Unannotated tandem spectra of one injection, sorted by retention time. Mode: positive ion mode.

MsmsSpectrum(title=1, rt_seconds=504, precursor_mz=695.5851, peaks={101.9593: 747, 145.0834: 836, 189.0131: 818, 201.0388: 729, 207.1406: 676, 264.1652: 836, 348.7153: 836, 354.8412: 712, 361.2209: 783, 382.1353: 854, 399.6613: 1210, 425.9023: 801, 452.2449: 1050, 454.4910: 747, 455.7733: 925, 460.2245: 765, 476.3237: 747, 491.1589: 801, 500.4212: 801, 524.3246: 871, 533.3091: 925, 548.1284: 712, 556.7830: 694, 573.4373: 712, 611.8018: 818, 620.3384: 871, 627.4804: 9999, 627.5499: 854, 628.4883: 4074, 629.4906: 712, 630.5175: 729, 649.4575: 2456, 650.4742: 871, 692.4948: 1228, 693.4079: 712, 693.4815: 1282})

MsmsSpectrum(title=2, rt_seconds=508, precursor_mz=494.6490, peaks={128.8382: 6388, 156.0839: 5559, 157.0951: 6110, 161.0765: 6805, 212.1018: 7222, 220.9373: 7501, 262.1105: 6388, 285.1320: 5000, 288.9155: 7640, 294.9379: 4863, 315.0999: 6249, 319.1085: 5559, 356.9197: 5698, 370.3549: 6805, 383.2120: 5139, 389.8407: 5000, 406.8015: 6388, 419.3210: 5559, 428.8381: 6110, 429.2916: 5000, 432.7419: 7779, 438.6830: 7361, 449.2100: 9999, 452.7932: 6110, 452.9499: 5698, 490.9449: 4863, 491.3022: 7083, 491.7567: 5278})

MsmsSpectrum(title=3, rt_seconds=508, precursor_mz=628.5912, peaks={137.0577: 2540, 158.0545: 3334, 220.9254: 2487, 255.1615: 2380, 282.9751: 2328, 294.9379: 2380, 349.2603: 3068, 351.0107: 2328, 374.1721: 3228, 424.8870: 4339, 431.3684: 2540, 434.4992: 2275, 451.1917: 2275, 463.1990: 2645, 465.3605: 2804, 475.2621: 2328, 477.2210: 3703, 479.2319: 2645, 487.2562: 2593, 493.2894: 2593, 503.2331: 2380, 505.7626: 3015, 518.2483: 2380, 537.2161: 3281, 538.9983: 2645, 540.2623: 2593, 551.2551: 3015, 553.2642: 5236, 598.9053: 2540, 607.2772: 4075, 613.4169: 2380, 624.1088: 2804, 625.2872: 9999, 626.2719: 5133, 626.3959: 2487, 626.4894: 2698})

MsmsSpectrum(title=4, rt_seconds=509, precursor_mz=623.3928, peaks={459.2171: 1656, 460.2198: 1927, 475.2147: 1995, 476.2155: 2384, 477.2272: 3803, 478.2294: 1631, 485.2325: 3085, 486.2034: 1707, 486.2350: 2147, 499.2122: 1378, 503.2426: 3534, 504.2406: 3120, 505.2513: 1361, 513.2214: 1344, 515.2428: 2925, 516.2445: 2046, 517.2253: 1555, 518.2297: 1116, 521.2551: 3221, 522.2554: 1107, 531.2381: 7923, 532.2444: 3357, 533.2537: 2900, 549.2461: 4158, 550.2554: 9999, 551.2619: 8689, 552.2672: 3077, 553.2690: 1251, 559.2323: 5588, 560.2319: 2959, 577.2438: 2012, 578.2561: 1243, 605.2756: 4253, 606.2780: 3281})

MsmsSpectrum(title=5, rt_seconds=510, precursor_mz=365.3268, peaks={110.0302: 673, 138.1811: 903, 149.0929: 2247, 158.9695: 938, 165.0187: 1115, 193.1146: 708, 193.7679: 814, 211.1005: 885, 219.1310: 673, 222.1569: 1097, 235.1289: 726, 238.1473: 885, 246.7877: 850, 251.1573: 796, 263.1574: 9999, 264.1655: 2832, 277.1751: 690, 293.1843: 1044, 294.2417: 726, 299.2039: 1398, 305.2579: 726, 307.1177: 832, 315.0477: 814, 319.1875: 690, 321.2033: 726, 325.2540: 708, 331.2231: 1433, 331.7328: 832, 333.1111: 1398, 333.7514: 867, 342.1227: 796, 345.7438: 920, 347.2545: 1822, 348.2487: 726, 363.2315: 938, 363.2922: 885})

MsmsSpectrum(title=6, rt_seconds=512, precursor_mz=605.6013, peaks={223.1236: 2389, 307.1421: 2124, 311.3282: 1564, 321.2390: 2095, 325.7711: 1828, 341.1185: 1564, 389.4527: 1474, 407.4219: 1741, 422.2343: 1534, 425.4373: 2536, 443.4412: 2715, 444.4511: 2035, 459.2171: 2212, 475.2105: 1564, 476.2141: 4130, 477.2277: 2035, 485.2362: 2744, 486.1972: 2065, 486.2268: 3598, 487.2027: 2507, 489.2279: 2065, 500.2148: 1858, 503.2475: 4218, 504.2430: 2065, 506.3369: 1799, 515.2445: 7553, 521.2566: 2005, 531.2376: 6991, 531.3030: 1651, 549.2527: 2182, 550.2512: 9999, 559.2380: 9584, 560.2378: 2715, 577.2386: 2744, 591.2535: 6342, 603.4390: 4660})

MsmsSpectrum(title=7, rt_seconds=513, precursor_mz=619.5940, peaks={90.0016: 223, 105.0650: 263, 203.0935: 263, 246.1182: 248, 260.0745: 228, 278.1840: 228, 317.2266: 213, 319.7271: 208, 321.0810: 213, 321.2371: 9999, 322.2387: 1518, 324.2397: 333, 324.7194: 213, 386.8359: 223, 417.0412: 258, 443.5316: 233, 459.2191: 208, 466.2277: 233, 467.1393: 273, 477.2180: 387, 486.7726: 283, 503.2334: 481, 504.2432: 303, 517.2192: 233, 531.2327: 690, 533.2450: 422, 538.5081: 238, 549.2463: 372, 550.2518: 471, 551.2664: 699, 551.3265: 253, 559.2319: 456, 560.2321: 223, 599.1580: 213, 605.2720: 293, 616.3557: 298})

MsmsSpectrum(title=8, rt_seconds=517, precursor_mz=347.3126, peaks={139.0737: 3161, 205.9782: 2516, 233.0753: 2386, 235.1309: 2386, 241.0674: 2966, 243.0555: 2645, 259.7795: 2257, 289.1421: 2645, 345.2384: 9999, 345.2762: 2581})

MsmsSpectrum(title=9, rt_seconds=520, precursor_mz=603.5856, peaks={91.0549: 285, 97.0978: 270, 101.0588: 260, 109.1000: 370, 110.1003: 265, 111.1197: 255, 121.1018: 435, 135.0639: 250, 135.1223: 315, 140.1053: 260, 163.1466: 390, 177.1645: 335, 219.2137: 260, 243.9104: 300, 269.2486: 280, 294.2898: 250, 294.3274: 280, 307.0762: 245, 317.3273: 240, 336.3311: 270, 353.3539: 280, 359.3632: 490, 361.3807: 335, 387.3953: 605, 405.4083: 956, 406.4095: 756, 407.4244: 270, 420.9298: 255, 423.4174: 9999, 424.4210: 2737, 425.4247: 646, 441.4256: 1006, 442.4374: 320, 444.4562: 480, 455.3735: 240, 537.2734: 275})

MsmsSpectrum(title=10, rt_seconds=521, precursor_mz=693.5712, peaks={138.0620: 640, 158.9629: 896, 164.9956: 736, 171.1315: 896, 184.0762: 736, 241.9220: 672, 288.9188: 912, 293.1914: 688, 350.9560: 816, 358.2119: 688, 370.3218: 992, 371.1994: 784, 376.2785: 720, 381.1822: 720, 394.8608: 864, 407.9479: 736, 424.9066: 1312, 487.0163: 704, 487.2228: 912, 509.2079: 736, 541.4474: 672, 576.7825: 656, 623.8723: 656, 625.4670: 9999, 626.4689: 3696, 627.4658: 1584, 628.4770: 848, 647.4462: 992, 648.4597: 832, 649.2151: 752, 650.2399: 800, 662.9286: 736, 666.2690: 672, 690.2859: 656, 690.4494: 1088, 691.4786: 896})

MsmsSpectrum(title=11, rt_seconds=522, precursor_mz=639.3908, peaks={421.2309: 1104, 451.2124: 5764, 452.2149: 2859, 463.1750: 1059, 465.2243: 3784, 466.2345: 5022, 467.2408: 2420, 475.2419: 1120, 479.2399: 1332, 488.2269: 1589, 491.2330: 1317, 492.2127: 3539, 493.2574: 4343, 493.3925: 1195, 494.2112: 1271, 494.2662: 3752, 495.2744: 1665, 503.2418: 4071, 504.2377: 1589, 509.2144: 1967, 521.2544: 4707, 522.2570: 1906, 523.2370: 3511, 524.2303: 1165, 537.2468: 3193, 538.2568: 9999, 539.2615: 4554, 547.2330: 3630, 548.2348: 1498, 565.2403: 6897, 566.2463: 2194, 567.2592: 1089, 595.2857: 2588, 621.2721: 2361, 637.2781: 1407, 639.3938: 1937})

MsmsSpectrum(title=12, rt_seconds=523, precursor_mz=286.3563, peaks={105.0632: 3206, 112.1183: 2901, 122.0576: 2976, 147.9886: 3206, 189.1630: 3206, 202.9334: 2976, 211.1206: 3892, 215.0370: 3970, 220.9317: 4961, 227.1518: 3359, 237.0703: 3054, 238.9526: 3817, 240.9226: 3054, 241.1544: 2823, 243.2483: 3970, 247.0252: 2901, 251.2790: 3359, 259.1452: 4197, 262.3140: 3512, 265.9044: 3739, 268.2887: 3970, 284.1519: 2976, 284.2526: 2901, 284.2914: 9999, 284.3270: 2823})

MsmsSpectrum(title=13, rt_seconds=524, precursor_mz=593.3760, peaks={226.9489: 815, 249.0970: 616, 432.1835: 720, 433.2361: 995, 446.2359: 862, 447.2176: 1943, 448.2111: 654, 459.2128: 844, 460.2144: 1393, 461.2261: 2540, 462.2354: 1403, 473.2281: 597, 475.2521: 635, 488.2466: 1090, 489.2223: 786, 491.2346: 853, 492.2498: 1620, 503.2225: 644, 505.2170: 2899, 506.2300: 919, 507.2234: 711, 518.2224: 919, 519.2441: 1156, 533.2516: 9999, 534.2513: 6197, 535.2600: 1592, 550.2625: 625, 561.2421: 654, 562.2420: 947, 564.2298: 1280, 565.2639: 881, 575.2656: 976, 590.4433: 616, 591.2621: 3240, 591.3671: 720, 591.4189: 663})

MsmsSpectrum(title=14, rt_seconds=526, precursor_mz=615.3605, peaks={111.0438: 418, 143.0854: 410, 175.2197: 410, 226.9417: 357, 305.1146: 471, 318.1066: 357, 361.2381: 401, 410.7532: 375, 423.3328: 366, 432.8454: 357, 454.7859: 392, 473.4241: 366, 504.8275: 349, 510.1970: 1116, 511.1965: 514, 511.4632: 357, 522.7874: 375, 524.2151: 375, 526.2216: 366, 533.2377: 349, 537.0962: 392, 539.2370: 9999, 540.2411: 3208, 541.2501: 732, 542.2487: 645, 548.9369: 366, 549.1747: 401, 555.9118: 436, 574.2164: 392, 579.8438: 357, 583.2264: 671, 584.2403: 471, 586.2501: 366, 593.2877: 619, 612.2762: 366, 613.4863: 445})

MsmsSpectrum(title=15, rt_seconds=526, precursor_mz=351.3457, peaks={51.9833: 5414, 107.0863: 6524, 109.0976: 5138, 137.1416: 5552, 160.1306: 7219, 173.0474: 5552, 194.0723: 6386, 207.1282: 5138, 226.9567: 9999, 275.2673: 5833, 283.8803: 4166, 294.2819: 4861, 295.2900: 5552, 309.2238: 5138, 313.1985: 5276, 313.2901: 5414, 317.1382: 6942, 333.2703: 8052, 335.8519: 5833, 349.1793: 7357})

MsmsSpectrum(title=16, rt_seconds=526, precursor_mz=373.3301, peaks={99.0259: 5856, 154.9818: 5000, 172.8825: 6142, 256.1258: 5143, 296.1354: 5143, 298.3247: 6715, 302.0905: 6855, 313.1104: 5286, 319.0551: 6282, 349.1301: 5569, 355.2708: 5000, 365.4341: 9999, 371.1610: 7428, 371.2499: 3427, 371.7121: 5569})

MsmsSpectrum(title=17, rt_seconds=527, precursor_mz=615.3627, peaks={90.9751: 741, 135.0453: 663, 158.9696: 972, 191.0705: 663, 286.3035: 818, 305.9260: 571, 313.2787: 663, 321.2319: 633, 329.1351: 586, 333.2027: 617, 342.8632: 695, 343.1950: 586, 348.7555: 602, 350.2737: 586, 352.2844: 648, 365.3057: 571, 387.1701: 633, 436.2488: 602, 491.2461: 663, 491.7403: 741, 510.1997: 4506, 511.1970: 771, 525.2343: 1280, 536.2216: 648, 539.2408: 9999, 540.2410: 6049, 541.2499: 1327, 542.2688: 756, 550.1795: 602, 580.8427: 586, 583.2400: 1250, 584.2390: 741, 599.4525: 679, 612.4801: 972, 613.4657: 586, 613.5051: 695})

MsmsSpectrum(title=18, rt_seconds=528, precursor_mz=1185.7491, peaks={149.0973: 414, 248.1309: 338, 312.0099: 448, 320.1591: 321, 329.1785: 330, 373.4458: 516, 374.2732: 321, 477.1832: 380, 505.2269: 355, 557.9283: 330, 560.3898: 321, 591.2598: 321, 592.2697: 659, 592.7416: 347, 593.2056: 473, 593.2755: 9999, 593.9992: 338, 594.1138: 380, 594.2772: 4311, 594.3355: 592, 595.2810: 1623, 595.4244: 330, 596.2764: 702, 598.8192: 330, 617.2625: 330, 631.2560: 372, 653.2169: 321, 657.4050: 380, 667.2654: 330, 675.2014: 380, 707.6157: 321, 730.4147: 355, 817.1661: 414, 1045.6377: 499, 1088.3762: 389, 1102.4668: 363})

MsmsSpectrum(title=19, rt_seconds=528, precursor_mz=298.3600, peaks={98.1014: 3642, 109.1021: 2946, 118.0885: 5193, 145.1310: 3101, 186.1767: 4262, 198.9527: 3177, 202.9875: 2790, 228.2311: 9999, 244.1216: 3642, 249.0221: 3488, 255.9417: 2713, 257.2507: 5501, 267.1296: 3642, 275.2581: 3488, 282.2731: 3101})

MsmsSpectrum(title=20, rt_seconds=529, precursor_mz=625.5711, peaks={139.1070: 638, 174.9856: 726, 191.1422: 653, 206.0703: 726, 226.9491: 1117, 235.1254: 653, 247.1288: 783, 288.9186: 885, 307.1249: 1001, 370.1149: 624, 375.1634: 711, 424.8918: 1944, 443.2023: 986, 463.4158: 929, 471.1850: 624, 476.2144: 1073, 500.2246: 711, 506.2298: 711, 515.2544: 697, 517.2336: 609, 521.2675: 856, 523.2306: 653, 527.3087: 726, 532.2319: 914, 533.2394: 958, 535.2375: 943, 559.2405: 1277, 566.2147: 870, 578.2460: 798, 591.3472: 754, 592.2963: 769, 611.4071: 726, 622.2659: 624, 622.4321: 842, 623.2861: 9999, 623.3937: 740})

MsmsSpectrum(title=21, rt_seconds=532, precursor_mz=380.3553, peaks={107.9615: 5733, 161.1272: 4880, 165.1591: 5978, 179.1006: 5122, 187.1342: 6097, 215.2383: 5000, 219.1512: 5366, 225.9027: 5853, 242.8788: 5733, 278.9585: 5853, 281.0934: 6222, 284.2993: 4880, 295.1898: 5489, 301.1540: 5000, 303.1815: 4880, 309.1716: 6342, 310.1558: 6342, 311.1837: 5000, 321.2171: 4880, 332.2149: 5000, 337.2971: 4880, 338.3116: 5000, 338.6777: 6097, 341.1289: 7565, 343.1169: 5000, 345.8691: 5122, 349.1304: 5122, 358.1318: 5489, 361.3016: 8418, 362.1090: 6097, 364.3281: 4880, 367.7972: 5000, 368.3242: 7076, 376.3084: 5611, 377.2028: 9999, 377.3206: 5733})

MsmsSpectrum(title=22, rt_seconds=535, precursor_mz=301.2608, peaks={63.9400: 1212, 104.0802: 1491, 125.9607: 979, 135.1146: 885, 138.1327: 1072, 140.1134: 1119, 146.1205: 885, 150.9427: 1235, 153.1244: 1049, 165.1644: 1189, 174.1676: 932, 182.8897: 1026, 191.1640: 1189, 207.2088: 909, 222.2318: 1212, 239.2326: 2238, 240.2354: 2471, 241.0834: 909, 241.2445: 1142, 242.2375: 909, 257.2429: 2120, 258.2463: 9999, 259.2479: 4148, 275.2559: 769, 276.2572: 3007, 281.2006: 816, 299.3059: 932})

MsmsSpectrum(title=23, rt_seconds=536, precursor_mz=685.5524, peaks={165.0775: 6435, 200.1447: 5754, 209.0839: 6846, 232.0681: 6300, 257.1403: 6435, 287.1662: 7803, 313.1358: 5889, 340.3138: 5889, 366.2306: 6024, 376.2287: 6024, 384.3514: 5754, 385.1986: 7122, 408.3253: 6024, 412.0904: 6711, 432.1552: 7122, 432.2338: 6435, 445.1944: 6165, 517.3825: 6165, 531.1635: 7257, 548.3274: 6165, 553.3865: 6165, 562.2286: 5889, 593.3230: 6435, 630.8108: 6300, 635.4031: 6300, 640.3193: 6435, 640.3898: 7803, 643.4861: 6981, 645.4669: 7257, 660.7823: 8214, 670.4050: 8214, 670.5596: 6300, 672.5093: 6300, 682.3790: 8766, 682.4601: 9999, 683.3505: 6024})

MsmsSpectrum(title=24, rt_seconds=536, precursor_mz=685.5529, peaks={119.0834: 5533, 162.0891: 4854, 203.0217: 4563, 203.1749: 5922, 208.1212: 4463, 293.2868: 7665, 295.1885: 7082, 301.1740: 4366, 301.2170: 5242, 344.1288: 4660, 352.1764: 6500, 352.6808: 5728, 359.2184: 6209, 413.8342: 4563, 422.8512: 5339, 481.1178: 4951, 483.4956: 4660, 508.3100: 5533, 525.2450: 5631, 556.5053: 4660, 590.3943: 5048, 596.0905: 5242, 623.4150: 4757, 625.4293: 5145, 637.2377: 7373, 641.4005: 9999, 642.4134: 7179, 645.0228: 5339, 665.5191: 4463, 676.2368: 5048, 683.1433: 5533, 683.3189: 5533, 683.4871: 8344, 683.9977: 5533, 685.5531: 4660})

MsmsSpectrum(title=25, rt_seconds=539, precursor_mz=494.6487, peaks={151.9983: 9999, 186.9874: 6842, 201.1227: 9126, 220.9286: 8068, 224.1948: 7018, 226.9493: 5440, 237.2111: 6317, 288.9189: 9478, 363.7470: 7367, 401.1573: 8244, 410.2293: 8068, 424.2100: 9478, 434.1346: 6317, 447.3087: 8773, 449.1038: 6666, 464.2280: 7720, 476.9780: 8244, 491.3158: 6842, 492.6005: 8773})

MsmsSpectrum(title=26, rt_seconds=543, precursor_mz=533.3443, peaks={119.0833: 2821, 133.9765: 3190, 142.1255: 2515, 173.1159: 2699, 208.1382: 2884, 230.0954: 3129, 252.1538: 2945, 358.8257: 2576, 368.1337: 2945, 435.2458: 4356, 443.9732: 2576, 447.2240: 7670, 453.7986: 4109, 459.2564: 3436, 461.2231: 3436, 462.0228: 3006, 462.2433: 2760, 463.2739: 3006, 463.3072: 3006, 465.3959: 2945, 469.7901: 3312, 472.2479: 2760, 476.2574: 3129, 477.2596: 2945, 504.5469: 2760, 506.2338: 2699, 507.2276: 4478, 507.2767: 8036, 508.2809: 3375, 515.2431: 5277, 516.2444: 9999, 517.2361: 2699, 519.7531: 2699, 530.3864: 3744, 531.3714: 4661, 533.3513: 5829})

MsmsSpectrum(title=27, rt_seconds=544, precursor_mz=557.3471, peaks={186.0851: 7033, 229.0910: 7219, 230.1195: 6664, 287.1593: 7033, 299.1853: 7774, 301.2112: 6664, 317.1814: 9999, 339.2314: 7033, 352.8858: 8143, 361.1896: 7774, 373.1340: 7219, 398.3641: 9253, 410.6854: 8884, 419.3951: 8143, 424.9076: 8516, 433.2521: 8698, 457.8181: 6664, 469.2077: 6664, 475.2288: 7588, 480.9685: 9071, 486.9100: 7588, 495.2594: 7219, 512.2521: 6478, 512.9596: 8698, 515.2525: 5368, 516.7578: 9071, 539.2347: 7961, 540.2291: 8516, 554.2482: 7401, 555.3671: 7401, 555.4396: 5181, 555.5479: 7961})

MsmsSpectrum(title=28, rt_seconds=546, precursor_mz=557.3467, peaks={64.9386: 4789, 101.0747: 5207, 177.1643: 4060, 197.0621: 4582, 237.1409: 4268, 275.1920: 3750, 277.2562: 5414, 288.2871: 4478, 289.0852: 4060, 301.2061: 5000, 302.2213: 8121, 313.7419: 4893, 339.9578: 4060, 365.7014: 4164, 386.2854: 4164, 387.1896: 4375, 410.1897: 4268, 414.2549: 4478, 414.7412: 5207, 472.2524: 4375, 495.2621: 4478, 510.1892: 4164, 511.2214: 3957, 513.2645: 9999, 516.0480: 4582, 516.2379: 4268, 543.2220: 4268, 545.3116: 3853, 551.8893: 4164, 554.4078: 6457, 554.4688: 3853, 555.2264: 6871, 555.3605: 7396, 555.4492: 2811, 555.4967: 3957})

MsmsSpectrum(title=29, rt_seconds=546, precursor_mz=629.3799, peaks={131.1099: 178, 161.0921: 232, 171.1313: 253, 226.9573: 178, 231.2079: 178, 289.1039: 245, 290.1386: 216, 304.8060: 182, 317.7135: 182, 327.2237: 274, 446.2871: 220, 487.2837: 224, 496.9132: 195, 510.1965: 838, 511.2076: 605, 524.2156: 257, 525.2211: 241, 526.0065: 187, 536.5902: 224, 539.2413: 9999, 539.4466: 191, 539.9935: 199, 540.1832: 187, 540.2430: 4760, 541.2505: 954, 544.7354: 191, 555.2470: 182, 583.2281: 427, 584.2407: 435, 621.6166: 199, 623.5186: 211, 626.4335: 211, 626.4739: 299, 627.3890: 369, 627.4839: 394, 629.3850: 299})

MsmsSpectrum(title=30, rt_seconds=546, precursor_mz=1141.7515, peaks={533.2545: 1500, 534.2604: 946, 535.2693: 9999, 536.2731: 3747, 537.2769: 566, 538.2726: 293, 539.2405: 130, 607.1675: 122, 607.2911: 7651, 608.2932: 3864, 609.2935: 519, 610.3022: 134})

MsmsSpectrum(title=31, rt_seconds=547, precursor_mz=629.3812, peaks={301.1544: 101, 510.2010: 248, 511.2067: 121, 524.2200: 230, 525.2228: 131, 539.2421: 9999, 540.2447: 4038, 540.3164: 111, 541.0335: 113, 541.2452: 582, 583.2300: 393, 584.2300: 153, 627.4814: 377})

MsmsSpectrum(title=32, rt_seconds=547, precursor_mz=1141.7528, peaks={507.2667: 230, 533.2535: 1667, 534.2579: 854, 535.2693: 9999, 536.2722: 4082, 537.2775: 798, 538.2821: 371, 606.2814: 111, 607.1503: 111, 607.2902: 7753, 607.4716: 136, 608.0548: 107, 608.2922: 3872, 609.2919: 732, 610.2915: 201})

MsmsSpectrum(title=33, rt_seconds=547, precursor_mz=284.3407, peaks={93.0657: 2879, 94.0785: 4001, 102.0940: 3840, 107.0824: 3360, 108.0857: 3680, 109.1021: 3520, 111.0776: 2879, 123.0735: 3360, 123.1155: 3119, 137.0883: 3600, 142.1753: 3199, 143.9943: 2959, 149.1313: 9999, 153.1269: 4799, 155.1805: 3840, 163.1525: 3199, 171.1365: 4081, 177.1511: 2879, 181.1571: 9198, 195.1754: 4161, 196.1802: 4879, 199.1728: 4081, 202.8655: 2959, 205.1939: 3039, 209.1835: 4081, 223.2068: 3440, 228.2334: 2959, 236.8774: 2799, 245.1582: 4318, 247.2488: 5998, 248.2392: 6078, 265.2462: 4879, 266.2587: 4479, 268.2857: 4161, 282.1761: 3199, 282.3165: 2959})

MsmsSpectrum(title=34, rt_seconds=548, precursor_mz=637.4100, peaks={110.0542: 4529, 164.0715: 5000, 226.9514: 9999, 250.9291: 4811, 261.1357: 4529, 297.1646: 5754, 362.9302: 8867, 430.9105: 9436, 432.9377: 4529, 437.1841: 5473, 485.2207: 7171, 498.9091: 5188, 501.2263: 5754, 503.2144: 4622, 531.2306: 6602, 532.2368: 4907, 534.8259: 4529, 536.2492: 5473, 549.2435: 6228, 550.2531: 7357, 559.2328: 9903, 576.9254: 5566, 592.2474: 5566, 595.2026: 4907, 605.2786: 5000, 606.2743: 5850, 623.3547: 4622, 631.7762: 4529, 634.4629: 8681, 634.5197: 6228, 635.3779: 8022, 635.4245: 5095, 635.4674: 7830, 635.5078: 6890, 635.7496: 5566, 637.4022: 5850})

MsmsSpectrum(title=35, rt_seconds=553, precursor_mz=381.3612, peaks={98.9704: 2894, 109.0961: 9999, 147.9471: 2894, 161.0942: 2566, 173.1311: 2764, 185.1248: 2696, 221.9976: 2631, 239.1028: 2302, 264.9246: 2959, 269.8684: 2500, 270.3132: 2764, 282.0215: 2302, 292.1007: 2764, 295.1929: 2894, 301.2054: 5787, 301.2365: 2829, 302.2115: 2696, 307.9231: 2696, 313.2055: 2566, 324.2328: 2894, 331.2024: 5132, 346.7613: 3289, 353.8653: 2367, 357.2731: 3091, 359.1943: 3091, 363.1812: 3156, 364.3466: 3026, 365.3322: 3882})

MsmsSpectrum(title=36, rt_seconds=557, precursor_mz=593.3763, peaks={159.0945: 2406, 169.1215: 2779, 174.0853: 2246, 197.1258: 2299, 235.1269: 2459, 242.9188: 2191, 269.1429: 2779, 306.6948: 2191, 327.2158: 2406, 331.2063: 2834, 336.6547: 2993, 362.6654: 3208, 364.2173: 2406, 376.2422: 2353, 389.8443: 2246, 431.1780: 4224, 460.2160: 2779, 461.2357: 4544, 462.7875: 2246, 477.2990: 2512, 494.5559: 2779, 496.5081: 2353, 514.3973: 2567, 533.2498: 9999, 534.2597: 7162, 549.2523: 3689, 550.2566: 2940, 559.1824: 2459, 561.6325: 2246, 567.2818: 2940, 574.5309: 2940, 581.7525: 2620, 590.4037: 3636, 591.2501: 2246, 591.2856: 4383, 591.4324: 2779})

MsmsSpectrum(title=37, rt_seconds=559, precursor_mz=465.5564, peaks={113.1067: 5730, 134.9132: 5487, 167.0701: 5730, 172.1140: 5730, 190.0727: 4754, 196.0432: 5975, 211.2071: 4512, 270.3102: 4875, 279.1080: 5363, 285.0615: 5363, 303.7152: 5121, 327.2208: 9999, 328.8817: 4391, 338.3774: 5851, 354.4012: 5242, 362.1505: 5730, 394.2310: 4875, 402.1903: 6584, 419.1703: 4633, 427.3557: 2925, 442.1458: 4266, 463.3905: 6339})

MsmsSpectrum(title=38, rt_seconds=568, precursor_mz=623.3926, peaks={195.2110: 503, 200.9506: 638, 226.9463: 716, 307.1905: 571, 324.2708: 619, 370.1523: 522, 407.2251: 677, 435.2094: 1364, 436.2813: 619, 450.2410: 871, 451.2425: 696, 463.2113: 1674, 464.2112: 813, 477.2271: 2128, 478.2315: 1315, 483.9584: 503, 495.2590: 638, 505.2484: 861, 521.2105: 803, 522.2250: 677, 523.2274: 754, 531.2319: 600, 535.2377: 909, 545.2518: 1238, 549.2421: 803, 550.2548: 9999, 551.2592: 5070, 552.2604: 638, 559.2428: 658, 577.2229: 590, 577.2831: 542, 595.2540: 600, 596.2525: 1548, 605.2817: 1035, 610.3039: 648, 621.3062: 609})

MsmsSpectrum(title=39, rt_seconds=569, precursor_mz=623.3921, peaks={226.9480: 642, 288.9203: 550, 330.2840: 652, 374.1418: 571, 412.2679: 571, 435.2167: 1813, 450.2383: 683, 463.2071: 1691, 464.2169: 886, 475.2107: 561, 476.2236: 530, 477.2261: 1518, 478.2382: 1294, 479.2344: 1243, 503.2328: 621, 521.2043: 1090, 533.2532: 683, 535.2335: 1243, 545.2452: 1060, 546.2558: 764, 547.2555: 1019, 550.2556: 9999, 551.2565: 3118, 552.2615: 1304, 559.2233: 683, 573.2531: 693, 579.2823: 825, 595.2454: 611, 596.2574: 1049, 605.2776: 1304, 606.2886: 724, 606.3603: 581, 611.3272: 561, 618.8798: 530, 619.4404: 632, 620.4631: 642})

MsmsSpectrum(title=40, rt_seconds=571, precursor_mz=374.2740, peaks={135.0820: 9059, 152.0570: 8867, 191.1719: 6979, 220.9284: 8304, 239.9840: 7171, 252.0016: 9999, 263.1266: 7926, 308.8810: 7734, 321.3060: 6794, 331.2552: 7171, 351.1711: 7734, 370.2095: 7549, 372.1556: 6417})

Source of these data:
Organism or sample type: Cyanobacteria
Acquired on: maXis
Preparation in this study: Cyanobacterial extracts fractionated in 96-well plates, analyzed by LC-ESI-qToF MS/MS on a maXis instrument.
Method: LC-ESI-qToF MS/MS, maXis
Data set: Cyanobacteria
